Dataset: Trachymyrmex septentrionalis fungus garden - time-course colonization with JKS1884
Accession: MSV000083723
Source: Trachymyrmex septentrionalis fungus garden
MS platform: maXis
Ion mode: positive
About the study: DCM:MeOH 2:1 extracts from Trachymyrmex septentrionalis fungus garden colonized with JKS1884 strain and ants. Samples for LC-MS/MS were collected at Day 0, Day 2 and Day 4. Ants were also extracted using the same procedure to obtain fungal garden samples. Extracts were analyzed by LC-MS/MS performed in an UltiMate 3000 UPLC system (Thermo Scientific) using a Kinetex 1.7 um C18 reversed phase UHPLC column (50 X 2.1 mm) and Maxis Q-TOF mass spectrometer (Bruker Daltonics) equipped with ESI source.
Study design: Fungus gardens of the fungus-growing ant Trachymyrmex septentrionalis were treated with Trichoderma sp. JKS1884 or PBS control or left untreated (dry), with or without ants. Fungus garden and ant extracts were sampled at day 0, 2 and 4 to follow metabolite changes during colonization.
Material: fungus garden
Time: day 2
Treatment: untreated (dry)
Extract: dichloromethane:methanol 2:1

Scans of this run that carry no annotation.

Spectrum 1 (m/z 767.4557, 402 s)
strong (>30%): 184.0747 263.1256 282.1804 445.2527 447.2349 461.2513 573.3425 607.3462 767.4553
medium (5-30%): 197.1290 207.1009 333.2026 335.1472 349.1596 389.2294 448.2361 462.2541 475.2691 519.2574 587.3572 608.3517 621.3625

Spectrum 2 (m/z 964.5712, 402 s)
strong (>30%): 440.2504 738.4142 791.4667 792.4771
medium (5-30%): 270.1451 355.1958 356.2028 375.2283 441.2469 653.3585 654.3677 739.4260 769.4891 770.4892 793.4824 851.5024
weak (<5%): 568.3052 852.5112

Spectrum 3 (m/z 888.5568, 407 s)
strong (>30%): 300.1539 413.2360 512.3057 612.4103
medium (5-30%): 214.1579 282.1474 296.1970 381.2455 414.2385 498.2880 509.3052 513.3102 514.3141 537.3378 568.3402 613.4110 622.3915 640.3753 739.4384 740.4380 838.5140 853.5526

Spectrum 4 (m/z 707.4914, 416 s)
strong (>30%): 707.4917
medium (5-30%): 184.0747 235.1318
weak (<5%): 123.0844 159.1176 177.1254 183.1134 185.0791 195.0990 195.1370 207.0976 236.1369 251.0899 265.1073 284.3317 287.1591 319.2244 347.2556 363.2837 365.2646 367.2086 705.4103

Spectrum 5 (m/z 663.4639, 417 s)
strong (>30%): 663.4653
weak (<5%): 121.1063 163.1492 184.0750 189.1244 195.1027 207.1010 235.1297 247.1268 250.1190 251.1229 262.1434 267.1613 277.2184 317.2126 321.2395 349.1876 351.2204 503.3286 575.3590 661.3697 661.4362

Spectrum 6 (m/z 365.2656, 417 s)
strong (>30%): 235.1306
medium (5-30%): 168.1382 184.0772 208.2029 236.1344 262.0788 306.2776 324.2841
weak (<5%): 123.1201 197.1396 209.2103 210.1546 235.0575

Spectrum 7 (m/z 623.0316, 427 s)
strong (>30%): 477.9887 540.0056 558.0150 623.0323
medium (5-30%): 289.9435 331.9525 351.9589 373.9621 393.9696 395.9643 413.9739 415.9717 455.9858 457.9821 475.9929 478.9841 541.0085
weak (<5%): 269.9367 287.9473 290.9284 353.9565 559.0219

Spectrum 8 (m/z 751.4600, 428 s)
strong (>30%): 184.0755 323.1447 423.2343 435.2330 449.2458 579.3467
medium (5-30%): 207.0995 211.0579 223.1286 251.1260 324.1545 365.1906 407.2355 436.2371 461.2557 479.2556 489.2479 491.2627 492.2678 561.3473 580.3585 751.4659

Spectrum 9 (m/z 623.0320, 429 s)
strong (>30%): 477.9890 540.0051 558.0175 623.0321
medium (5-30%): 289.9444 290.9297 331.9520 351.9591 353.9554 393.9704 413.9750 415.9718 455.9874 457.9820 475.9936 478.9889 541.0081
weak (<5%): 287.9479 291.9385 329.9581 373.9644 395.9645

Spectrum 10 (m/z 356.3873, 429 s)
strong (>30%): 338.3773
medium (5-30%): 100.1159 184.0729 296.3300 297.3336 339.3807 356.3871
weak (<5%): 354.4059

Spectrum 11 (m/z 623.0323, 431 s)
strong (>30%): 477.9885 540.0057 558.0161 623.0320
medium (5-30%): 289.9444 331.9520 351.9589 393.9697 395.9626 413.9763 415.9729 455.9852 457.9819 475.9919 541.0080
weak (<5%): 269.9380 287.9451 309.9531 353.9550

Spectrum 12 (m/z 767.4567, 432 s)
strong (>30%): 184.0750 435.2339 449.2488 595.3450 765.5370
medium (5-30%): 195.0986 251.1290 263.1241 323.1444 365.1936 423.2326 433.2581 434.2538 436.2391 437.2351 450.2527 507.2511 561.3339 562.3460 577.3314 596.3504 767.4618
